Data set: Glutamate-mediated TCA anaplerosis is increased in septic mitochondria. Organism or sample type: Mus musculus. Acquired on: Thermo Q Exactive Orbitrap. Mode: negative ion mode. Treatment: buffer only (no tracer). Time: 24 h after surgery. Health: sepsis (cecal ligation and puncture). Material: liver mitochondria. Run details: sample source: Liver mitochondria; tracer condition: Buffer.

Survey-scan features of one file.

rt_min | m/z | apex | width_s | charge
28.22 | 242.141 | 3.6e5 | 8 | -
28.22 | 283.273 | 1.9e5 | 11 | -
28.23 | 143.072 | 2.5e5 | 8 | -
28.23 | 108.996 | 1.9e5 | 105 | -
28.24 | 341.246 | 1.8e5 | 6 | -
28.25 | 297.219 | 7.7e5 | 8 | 1
28.25 | 281.224 | 2.9e5 | 8 | 1
28.26 | 357.313 | 3.9e5 | 10 | 1
28.26 | 293.188 | 2.1e5 | 8 | -
28.27 | 241.182 | 4.7e5 | 11 | -
28.27 | 293.177 | 2.1e5 | 6 | -
28.28 | 381.277 | 1.5e6 | 5 | 1
28.28 | 171.140 | 8.9e5 | 9 | 1
28.28 | 499.308 | 2.7e5 | 6 | 1
28.29 | 215.166 | 6.2e5 | 6 | 1
28.31 | 359.185 | 3.8e5 | 6 | 1
28.31 | 312.267 | 2.3e5 | 10 | -
28.32 | 326.307 | 4.4e6 | 8 | 1
28.34 | 271.193 | 7.5e5 | 6 | 1
28.34 | 408.311 | 3.4e5 | 8 | 1
28.36 | 351.266 | 4.9e5 | 13 | -
28.36 | 269.132 | 2.7e5 | 6 | -
28.36 | 352.251 | 1.9e5 | 8 | -
28.37 | 279.245 | 5.1e5 | 8 | 1
28.39 | 224.166 | 3.9e5 | 8 | 1
28.40 | 192.140 | 9.4e5 | 8 | 1
28.40 | 254.214 | 2.5e5 | 10 | -
28.41 | 256.229 | 4.2e6 | 7 | 1
28.41 | 491.349 | 1.3e6 | 7 | 1
28.41 | 243.197 | 2.6e5 | 6 | -
28.41 | 279.209 | 2.1e5 | 12 | -
28.41 | 338.235 | 1.9e5 | 9 | -
28.41 | 741.618 | 1.9e5 | 8 | 1
28.42 | 172.135 | 1.1e6 | 7 | 1
28.42 | 358.261 | 4.4e5 | 7 | 1
28.42 | 337.251 | 2.8e5 | 8 | -
28.43 | 272.224 | 3.9e6 | 8 | 1
28.43 | 401.340 | 4.1e5 | 12 | 1
28.43 | 170.119 | 3.6e5 | 10 | -
28.43 | 226.182 | 3.5e5 | 6 | -
28.43 | 308.201 | 2.8e5 | 8 | -
28.43 | 463.319 | 2.5e5 | 7 | 1
28.44 | 285.127 | 2.1e6 | 5 | 1
28.44 | 364.212 | 8.0e5 | 6 | 1
28.45 | 315.138 | 3.0e5 | 5 | -
28.45 | 212.166 | 2.5e5 | 12 | -
28.46 | 365.269 | 2.3e6 | 77 | -
28.46 | 277.146 | 1.2e6 | 5 | 1
28.46 | 366.197 | 2.2e5 | 6 | -
28.46 | 224.130 | 1.9e5 | 10 | -
28.47 | 239.166 | 3.8e5 | 6 | 1
28.47 | 353.282 | 3.4e5 | 9 | 1
28.48 | 249.154 | 6.1e5 | 18 | 1
28.48 | 220.084 | 3.8e5 | 11 | -
28.49 | 374.202 | 3.9e5 | 6 | 1
28.49 | 208.099 | 3.9e5 | 6 | -
28.50 | 497.169 | 1.8e6 | 13 | 1
28.50 | 457.403 | 7.6e5 | 47 | -
28.50 | 447.272 | 5.1e5 | 31 | 1
28.50 | 366.272 | 4.9e5 | 69 | -
28.50 | 250.182 | 1.8e5 | 8 | -
28.51 | 329.250 | 7.5e5 | 45 | -
28.51 | 519.151 | 3.5e5 | 13 | 1
28.51 | 698.377 | 2.2e5 | 9 | -
28.52 | 367.261 | 1.5e6 | 6 | 1
28.54 | 445.201 | 1.0e6 | 5 | 1
28.54 | 288.219 | 2.9e5 | 6 | 1
28.54 | 267.115 | 2.5e5 | 7 | -
28.54 | 283.273 | 2.4e5 | 17 | -
28.54 | 421.157 | 2.2e5 | 6 | -
28.55 | 458.406 | 2.3e5 | 44 | -
28.55 | 330.253 | 2.0e5 | 37 | -
28.57 | 255.227 | 4.2e5 | 7 | -
28.57 | 255.161 | 2.9e5 | 5 | 1
28.57 | 441.335 | 2.7e5 | 6 | 1
28.61 | 491.348 | 5.1e5 | 8 | 1
28.61 | 311.308 | 3.7e5 | 6 | 1
28.62 | 395.209 | 3.2e5 | 6 | 1
28.62 | 100.934 | 3.0e5 | 93 | -
28.62 | 352.160 | 2.1e5 | 5 | -
28.63 | 248.081 | 1.1e6 | 15 | 2
28.63 | 308.224 | 4.5e5 | 6 | 1
28.63 | 315.138 | 1.9e5 | 6 | -
28.64 | 257.177 | 2.8e5 | 6 | -
28.64 | 285.208 | 2.1e5 | 9 | 1
28.65 | 359.293 | 2.6e5 | 16 | -
28.66 | 279.209 | 9.1e5 | 7 | 1
28.67 | 367.261 | 2.5e6 | 6 | 1
28.67 | 285.272 | 5.6e5 | 45 | -
28.67 | 299.271 | 4.0e5 | 16 | -
28.67 | 223.182 | 3.5e5 | 6 | -
28.67 | 128.108 | 3.5e5 | 10 | -
28.67 | 214.146 | 2.1e5 | 5 | -
28.67 | 283.274 | 2.1e5 | 13 | -
28.67 | 150.002 | 2.0e5 | 21 | -
28.67 | 357.241 | 2.0e5 | 7 | -
28.67 | 168.103 | 1.9e5 | 8 | -
28.69 | 309.154 | 1.4e6 | 8 | 1
28.69 | 385.224 | 1.1e6 | 5 | 1
28.69 | 183.140 | 2.8e5 | 9 | -
28.70 | 255.227 | 9.3e5 | 8 | -
28.70 | 204.176 | 5.6e5 | 6 | 1
28.70 | 255.199 | 3.7e5 | 8 | -
28.70 | 413.304 | 2.5e5 | 13 | 1
28.70 | 467.351 | 2.3e5 | 10 | -
28.70 | 283.257 | 2.2e5 | 19 | -
28.70 | 148.053 | 2.0e5 | 7 | -
28.71 | 276.161 | 7.1e5 | 6 | 1
28.71 | 353.282 | 3.9e5 | 9 | 1
28.71 | 311.224 | 2.7e5 | 17 | -
28.71 | 320.224 | 2.6e5 | 10 | -
28.71 | 283.258 | 2.5e5 | 3 | -
28.72 | 263.214 | 1.9e5 | 7 | -
28.73 | 302.235 | 1.5e6 | 6 | 1
28.74 | 266.214 | 2.7e5 | 12 | -
28.74 | 255.219 | 1.8e5 | 5 | -
28.75 | 140.108 | 5.1e5 | 10 | -
28.75 | 355.196 | 1.8e5 | 10 | -
28.75 | 298.203 | 5.0e5 | 9 | 1
28.75 | 367.298 | 2.0e5 | 6 | -
28.76 | 255.241 | 1.1e6 | 14 | 1
28.76 | 457.282 | 6.9e5 | 6 | 1
28.76 | 287.224 | 1.8e5 | 7 | -
28.77 | 257.177 | 2.9e5 | 6 | -
28.78 | 253.143 | 7.4e5 | 8 | 1
28.78 | 313.239 | 6.3e5 | 14 | 1
28.78 | 265.131 | 3.2e5 | 7 | -
28.78 | 281.225 | 2.2e5 | 8 | -
28.79 | 344.245 | 4.4e5 | 16 | 1
28.79 | 252.198 | 3.4e5 | 8 | -
28.79 | 130.944 | 2.8e5 | 67 | -
28.79 | 414.360 | 2.1e5 | 23 | 1
28.79 | 313.193 | 2.0e5 | 22 | -
28.82 | 263.166 | 3.4e5 | 5 | -
28.82 | 323.221 | 2.8e5 | 24 | -
28.82 | 437.327 | 2.1e5 | 23 | -
28.82 | 653.621 | 2.1e5 | 22 | 1
28.83 | 249.151 | 2.9e6 | 6 | 1
28.83 | 511.475 | 2.7e6 | 21 | 1
28.83 | 533.457 | 1.5e6 | 21 | -
28.83 | 248.167 | 1.1e6 | 10 | 1
28.83 | 384.240 | 4.9e5 | 20 | -
28.83 | 561.488 | 4.5e5 | 36 | 1
28.83 | 256.193 | 3.1e5 | 4 | -
28.83 | 192.140 | 1.9e5 | 7 | -
28.84 | 291.161 | 1.4e6 | 6 | 1
28.84 | 539.506 | 7.8e5 | 27 | 1
28.84 | 295.138 | 6.0e5 | 15 | 1
28.84 | 284.224 | 3.2e5 | 12 | -
28.84 | 288.219 | 2.3e5 | 6 | -
28.85 | 255.241 | 1.3e6 | 10 | 1
28.85 | 371.329 | 5.2e5 | 6 | 1
28.86 | 615.460 | 2.9e5 | 23 | -
28.87 | 279.197 | 2.5e6 | 6 | 1
28.87 | 256.230 | 3.9e5 | 11 | -
28.87 | 588.513 | 3.5e5 | 39 | -
28.87 | 283.257 | 2.2e5 | 10 | -
28.87 | 424.356 | 1.9e5 | 6 | -
28.88 | 340.211 | 2.9e5 | 23 | -
28.89 | 125.097 | 7.9e5 | 10 | 1
28.89 | 534.460 | 5.6e5 | 19 | 1
28.89 | 529.449 | 2.6e5 | 7 | 1
28.89 | 615.540 | 1.8e5 | 53 | 1
28.90 | 309.256 | 1.3e6 | 9 | 1
28.90 | 587.509 | 9.0e5 | 41 | -
28.90 | 498.291 | 8.6e5 | 5 | 1
28.90 | 420.244 | 3.0e5 | 24 | -
28.90 | 283.274 | 1.8e5 | 16 | -
28.91 | 540.465 | 2.1e5 | 12 | 1
28.92 | 531.335 | 2.5e5 | 6 | 1
28.92 | 601.525 | 2.5e5 | 35 | 1
28.92 | 351.222 | 1.9e5 | 23 | -
28.93 | 257.241 | 2.7e6 | 21 | 1
28.93 | 338.240 | 2.1e6 | 23 | -
28.93 | 419.241 | 1.3e6 | 25 | -
28.93 | 283.258 | 2.2e5 | 19 | -
28.93 | 385.272 | 1.8e5 | 8 | -
28.94 | 99.926 | 2.4e5 | 25 | -
28.94 | 403.298 | 1.8e5 | 5 | -
28.94 | 265.182 | 1.8e5 | 5 | -
28.95 | 210.151 | 4.2e6 | 68 | -
28.95 | 115.921 | 1.5e6 | 34 | -
28.95 | 317.140 | 5.4e5 | 4 | 1
28.95 | 450.361 | 4.4e5 | 66 | -
28.95 | 309.242 | 4.4e5 | 23 | 1
28.95 | 95.953 | 4.3e5 | 91 | -
28.95 | 116.929 | 2.9e5 | 50 | -
28.95 | 112.972 | 2.6e5 | 123 | -
28.95 | 463.319 | 2.2e5 | 6 | -
28.95 | 513.482 | 1.9e5 | 16 | -
28.95 | 355.298 | 1.8e5 | 8 | -
28.95 | 220.171 | 1.8e5 | 6 | -
28.96 | 347.235 | 2.9e6 | 5 | 1
28.96 | 194.119 | 1.1e6 | 5 | 1
28.96 | 297.113 | 9.3e5 | 5 | 1
28.96 | 409.309 | 8.8e5 | 5 | 1
28.96 | 280.160 | 6.9e5 | 384 | -
28.96 | 241.182 | 6.1e5 | 8 | 1
28.96 | 338.271 | 5.5e5 | 6 | 1
28.96 | 337.287 | 3.6e5 | 6 | -
28.97 | 255.241 | 1.2e6 | 8 | 1
28.97 | 263.166 | 2.5e5 | 7 | -
28.98 | 349.251 | 1.9e5 | 12 | -
28.99 | 255.228 | 1.3e6 | 6 | -
29.00 | 393.220 | 2.8e5 | 6 | 1
29.01 | 220.135 | 3.2e5 | 6 | -
29.01 | 287.235 | 2.1e5 | 7 | -
29.02 | 358.261 | 6.0e5 | 6 | 1
29.02 | 296.224 | 2.2e5 | 6 | -
29.03 | 313.079 | 7.6e5 | 6 | -
29.03 | 400.218 | 6.6e5 | 6 | 1
29.03 | 297.048 | 2.3e5 | 6 | -
29.04 | 371.329 | 1.9e6 | 10 | 1
29.04 | 285.208 | 9.8e5 | 7 | 1
29.04 | 227.214 | 4.4e5 | 8 | 1
29.04 | 254.250 | 2.4e5 | 6 | -
29.04 | 354.266 | 1.9e5 | 12 | -
29.04 | 91.022 | 1.8e5 | 6 | -
29.05 | 257.241 | 1.7e6 | 7 | -
29.05 | 255.241 | 8.8e5 | 20 | -
29.05 | 283.138 | 8.7e5 | 10 | -
29.07 | 352.250 | 5.6e5 | 5 | 1
29.07 | 238.146 | 5.0e5 | 7 | -
29.08 | 255.198 | 5.4e5 | 9 | 1
29.08 | 441.372 | 4.5e5 | 6 | 1
29.08 | 302.235 | 4.3e5 | 6 | -
29.08 | 257.132 | 4.2e5 | 8 | -
29.08 | 477.397 | 4.0e5 | 7 | -
29.08 | 149.061 | 3.2e5 | 9 | -
29.08 | 220.148 | 2.5e5 | 6 | -
29.08 | 129.092 | 2.5e5 | 7 | -
29.09 | 287.224 | 2.9e5 | 8 | -
29.09 | 265.149 | 2.4e5 | 13 | -
29.13 | 332.191 | 2.0e5 | 4 | -
29.14 | 358.240 | 1.8e6 | 6 | 1
29.14 | 383.256 | 1.8e6 | 6 | 1
29.14 | 387.244 | 2.3e5 | 5 | -
29.14 | 419.233 | 2.3e5 | 5 | -
29.14 | 311.199 | 1.9e5 | 7 | -
29.14 | 359.085 | 1.9e5 | 6 | -
29.14 | 270.209 | 1.8e5 | 14 | -
29.15 | 128.108 | 1.5e6 | 8 | 1
29.16 | 222.151 | 1.2e6 | 6 | 1
29.16 | 315.255 | 1.0e6 | 7 | 1
29.16 | 607.507 | 2.6e5 | 7 | -
29.16 | 229.182 | 2.4e5 | 9 | -
29.17 | 361.251 | 3.1e5 | 5 | 1
29.18 | 257.241 | 1.5e6 | 14 | -
29.18 | 255.228 | 8.5e5 | 17 | -
29.18 | 208.135 | 2.1e5 | 6 | -
29.18 | 497.169 | 2.0e5 | 20 | -
29.19 | 355.309 | 2.3e5 | 5 | -
29.19 | 415.330 | 1.8e5 | 6 | -
29.20 | 481.283 | 4.0e5 | 6 | 1
29.21 | 361.239 | 1.1e6 | 6 | 1
29.21 | 269.213 | 2.5e5 | 8 | -
29.21 | 306.208 | 1.9e5 | 6 | -
29.22 | 272.224 | 2.8e5 | 8 | -
29.23 | 354.175 | 1.6e6 | 5 | 1
29.23 | 423.324 | 6.2e5 | 8 | 1
29.23 | 266.214 | 3.9e5 | 8 | -
29.23 | 387.253 | 3.9e5 | 27 | 1
29.23 | 522.455 | 2.2e5 | 6 | 1
29.24 | 326.235 | 6.3e5 | 7 | 1
29.24 | 365.282 | 3.4e5 | 8 | 1
29.24 | 371.245 | 2.0e5 | 5 | -
29.24 | 400.218 | 2.0e5 | 6 | -
29.25 | 241.182 | 3.6e5 | 6 | -
29.26 | 251.166 | 3.3e5 | 8 | 1
29.28 | 452.280 | 9.6e5 | 132 | -
29.28 | 268.193 | 1.9e5 | 7 | -
29.29 | 354.266 | 4.1e5 | 7 | -
29.29 | 371.329 | 1.6e6 | 6 | 1
29.31 | 369.277 | 6.8e5 | 6 | 1
29.32 | 399.324 | 4.2e5 | 16 | 1
29.32 | 129.092 | 2.5e5 | 6 | -
29.32 | 309.256 | 2.1e5 | 5 | -
29.33 | 297.154 | 4.2e6 | 5 | -
29.33 | 288.219 | 9.0e5 | 5 | 1
29.33 | 243.191 | 5.9e5 | 5 | 1
29.33 | 255.241 | 4.8e5 | 7 | -
29.33 | 337.287 | 3.3e5 | 9 | 1
29.33 | 277.182 | 2.1e5 | 8 | -
29.35 | 79.957 | 5.4e5 | 3 | -
29.37 | 502.336 | 2.9e5 | 5 | -
29.38 | 347.152 | 3.4e6 | 5 | 1
29.38 | 96.960 | 3.3e6 | 5 | -
29.38 | 732.512 | 7.5e5 | 4 | 1
29.38 | 716.517 | 5.7e5 | 3 | 1
29.38 | 529.355 | 4.8e5 | 5 | 1
29.38 | 660.456 | 4.5e5 | 3 | 1
29.38 | 531.305 | 4.1e5 | 3 | -
29.38 | 281.213 | 4.0e5 | 6 | -
29.38 | 553.287 | 3.8e5 | 3 | 1
29.38 | 429.156 | 3.7e5 | 5 | -
29.38 | 95.952 | 3.4e5 | 5 | -
29.38 | 350.126 | 3.1e5 | 6 | -
29.38 | 597.424 | 2.6e5 | 5 | 1
29.39 | 96.960 | 1.7e6 | 5 | -
29.39 | 79.957 | 9.6e5 | 5 | -
29.39 | 319.157 | 2.6e5 | 6 | -
29.39 | 543.372 | 2.2e5 | 6 | -
29.40 | 79.956 | 2.2e5 | 4 | -
29.41 | 302.235 | 2.0e6 | 5 | 1
29.41 | 375.266 | 3.0e5 | 5 | 1
29.43 | 356.191 | 3.0e5 | 5 | -
29.43 | 255.243 | 2.5e5 | 9 | -
29.44 | 185.155 | 7.8e5 | 11 | 1
29.44 | 291.161 | 1.9e5 | 7 | -
29.46 | 309.154 | 9.1e5 | 13 | 1
29.46 | 415.319 | 2.0e5 | 10 | -
29.48 | 142.124 | 9.4e5 | 8 | -
29.48 | 415.356 | 5.0e5 | 9 | 1
29.49 | 479.387 | 3.3e5 | 7 | 1
29.49 | 299.235 | 3.2e5 | 8 | 1
29.50 | 346.261 | 8.9e5 | 6 | 1
29.51 | 269.213 | 2.4e6 | 9 | 1
29.52 | 299.150 | 2.6e6 | 3 | 1
29.52 | 429.372 | 3.8e5 | 8 | 1
29.54 | 212.166 | 6.8e5 | 14 | 1
29.54 | 247.171 | 6.8e5 | 8 | 1
29.54 | 183.012 | 3.9e5 | 8 | -
29.55 | 379.157 | 7.0e5 | 9 | 1
29.55 | 372.256 | 3.2e5 | 6 | 1
29.55 | 344.245 | 2.4e5 | 11 | 1
29.56 | 315.255 | 1.5e6 | 6 | 1
29.57 | 653.469 | 5.2e5 | 6 | 1
29.57 | 393.282 | 4.9e5 | 6 | 1
29.58 | 355.309 | 4.4e6 | 6 | 1
29.58 | 313.239 | 5.5e5 | 8 | 1
29.58 | 401.315 | 2.3e5 | 6 | -
29.58 | 611.550 | 2.2e5 | 5 | 1
29.59 | 418.305 | 6.7e5 | 6 | 1
29.59 | 302.235 | 6.4e5 | 6 | 1
29.59 | 515.420 | 4.1e5 | 6 | 1
29.59 | 392.289 | 3.1e5 | 5 | -
29.59 | 459.357 | 1.9e5 | 6 | -
29.60 | 197.155 | 1.7e6 | 6 | 1
29.61 | 371.293 | 2.4e5 | 20 | 1
29.61 | 311.224 | 2.1e5 | 8 | -
29.62 | 369.277 | 1.0e6 | 7 | 1
29.62 | 333.256 | 3.9e5 | 6 | 1
29.62 | 297.163 | 3.7e5 | 6 | -
29.63 | 267.198 | 2.0e6 | 5 | 1
29.63 | 268.193 | 2.3e5 | 6 | -
29.64 | 401.340 | 1.2e6 | 9 | 1
29.64 | 402.234 | 5.8e5 | 5 | 1
29.64 | 277.182 | 2.7e5 | 11 | -
29.66 | 299.224 | 4.2e5 | 6 | 1
29.67 | 185.155 | 2.4e6 | 7 | 1
29.67 | 317.213 | 4.0e5 | 9 | 1
29.67 | 324.256 | 1.9e5 | 7 | -
29.68 | 291.198 | 3.6e5 | 5 | 1
29.70 | 458.406 | 5.0e5 | 17 | -
29.71 | 245.156 | 2.4e5 | 5 | -
29.71 | 390.233 | 2.1e5 | 5 | -
29.72 | 266.214 | 4.5e6 | 10 | 1
29.72 | 99.007 | 2.2e5 | 54 | -
29.72 | 265.230 | 2.0e5 | 8 | -
29.73 | 348.240 | 2.0e5 | 7 | -
29.75 | 417.277 | 2.1e5 | 7 | -
29.75 | 299.271 | 1.9e5 | 28 | -
29.75 | 433.358 | 1.8e5 | 16 | -
29.76 | 457.403 | 1.7e6 | 18 | -
29.76 | 359.256 | 8.2e5 | 7 | 1
29.76 | 299.235 | 4.2e5 | 6 | -
29.76 | 352.251 | 1.9e5 | 13 | -
29.77 | 353.232 | 1.9e5 | 7 | -
29.79 | 243.197 | 2.7e6 | 5 | 1
29.79 | 271.229 | 2.5e6 | 12 | 1
29.79 | 353.282 | 2.3e5 | 9 | -
29.79 | 429.372 | 2.0e5 | 8 | 1
29.80 | 414.303 | 6.9e5 | 5 | 1
29.81 | 221.155 | 1.5e6 | 8 | 1
29.82 | 483.314 | 2.2e5 | 5 | 1
29.83 | 334.207 | 1.8e5 | 5 | -
29.84 | 319.229 | 3.3e5 | 9 | 1
29.84 | 389.282 | 2.3e5 | 5 | 1
29.85 | 346.261 | 4.2e5 | 9 | -
29.85 | 349.167 | 2.0e5 | 5 | -
29.87 | 293.213 | 7.2e5 | 7 | -
29.87 | 401.259 | 2.7e5 | 7 | -
29.87 | 365.282 | 2.3e5 | 7 | -
29.88 | 425.304 | 1.2e6 | 7 | 1
29.88 | 415.319 | 3.1e5 | 9 | 1
29.90 | 287.224 | 4.7e5 | 10 | 1
29.91 | 323.235 | 3.1e5 | 6 | 1
29.91 | 279.146 | 3.0e5 | 7 | -
29.91 | 184.171 | 2.0e5 | 6 | -
29.92 | 279.165 | 8.1e5 | 5 | 1
29.92 | 389.292 | 2.5e5 | 14 | 1
29.95 | 295.229 | 4.0e6 | 4 | 1
29.95 | 278.225 | 4.4e5 | 7 | 1
29.95 | 257.156 | 2.4e5 | 6 | -
29.95 | 377.232 | 2.2e5 | 5 | -
29.96 | 554.348 | 1.8e6 | 104 | -
29.96 | 268.229 | 6.0e5 | 7 | 1
29.96 | 328.250 | 5.4e5 | 6 | 1
29.96 | 359.256 | 4.4e5 | 6 | 1
29.97 | 355.298 | 2.1e5 | 16 | -
